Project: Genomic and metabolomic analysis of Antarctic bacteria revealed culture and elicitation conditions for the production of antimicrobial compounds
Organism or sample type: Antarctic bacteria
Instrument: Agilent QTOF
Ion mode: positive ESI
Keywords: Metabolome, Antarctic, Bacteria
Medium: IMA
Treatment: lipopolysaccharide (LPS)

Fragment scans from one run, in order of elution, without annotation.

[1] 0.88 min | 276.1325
#mass,relative abundance
210.059,263
155.029,305
122.038,196
121.053,278
117.038,175
104.028,208
103.031,378
94.048,668
94.018,272
81.027,294
80.035,588
77.024,1000
69.031,180
67.040,192
65.027,492
54.021,462
53.029,322
51.014,351

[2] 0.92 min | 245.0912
#mass,relative abundance
135.062,108
133.046,102
130.044,73
121.049,96
119.046,72
119.035,108
104.031,74
94.044,143
92.036,121
91.035,1000
80.034,107
78.023,70
77.022,491
68.037,92
67.041,178
65.025,540
54.021,122
53.028,119

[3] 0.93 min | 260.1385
#mass,relative abundance
196.044,377
183.036,710
169.037,560
158.020,471
157.037,311
155.022,364
130.036,902
120.053,306
117.032,627
116.025,610
115.017,468
103.032,535
94.043,400
91.034,473
89.019,504
77.022,1000
66.030,402
65.024,400

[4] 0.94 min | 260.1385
#mass,relative abundance
196.062,568
183.057,477
144.054,312
142.028,445
130.041,1000
124.054,278
118.041,280
117.036,550
116.032,330
115.020,435
104.031,348
103.032,795
80.029,280
79.023,327
77.017,759
67.023,323
65.020,268
51.005,426

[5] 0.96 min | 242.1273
#mass,relative abundance
183.051,450
130.044,305
128.041,318
118.041,389
115.034,626
115.016,489
106.042,258
104.029,255
103.030,596
94.029,477
91.030,920
89.019,289
77.019,1000
76.009,304
65.018,560
54.013,465
53.018,543
51.003,291

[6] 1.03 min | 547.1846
#mass,relative abundance
260.041,144
259.007,146
237.082,152
208.969,152
202.986,135
196.072,179
180.977,149
168.984,218
167.057,177
162.073,174
139.064,1000
138.032,208
118.046,198
113.990,238
110.957,187
98.047,252
96.040,512
71.043,184

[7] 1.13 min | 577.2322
#mass,relative abundance
237.089,45
229.953,62
197.075,99
196.070,255
188.039,72
176.961,54
171.032,51
166.062,61
165.040,68
140.073,44
140.057,56
139.067,1000
137.053,240
126.052,43
122.044,174
96.043,588
84.951,75
68.039,126

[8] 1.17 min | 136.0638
#mass,relative abundance
82.923,75
77.002,162
68.936,63
67.018,68
66.011,136
65.031,107
65.006,1000
63.013,200
62.009,248
55.926,370
55.022,688
53.030,87
53.008,469
51.018,330
49.997,123

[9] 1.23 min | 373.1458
#mass,relative abundance
201.032,635
182.053,596
174.084,375
171.060,926
170.038,424
164.072,705
145.026,660
134.017,380
130.049,1000
115.040,437
104.033,374
94.048,808
92.038,559
91.044,807
82.057,532
66.041,607
55.927,633
55.037,457

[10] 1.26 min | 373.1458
#mass,relative abundance
198.039,624
183.070,346
183.057,868
181.055,567
171.057,702
163.999,469
159.029,374
157.056,1000
156.041,449
132.063,664
131.055,347
130.051,436
108.056,442
105.061,357
92.036,379
82.042,400
77.032,635
55.048,380

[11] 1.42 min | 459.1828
#mass,relative abundance
381.086,306
280.043,356
251.107,609
219.054,387
208.024,291
195.992,314
167.028,248
156.061,285
155.031,807
141.040,894
135.989,256
135.028,1000
130.044,254
121.044,331
104.994,282
99.009,376
93.050,267
56.039,703

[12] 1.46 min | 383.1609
#mass,relative abundance
292.005,344
256.061,495
236.071,350
194.997,1000
184.078,349
179.033,441
176.053,317
168.057,531
150.963,879
134.014,665
129.041,958
123.073,457
122.968,939
118.073,333
96.910,412
91.044,670
72.036,569
65.955,359
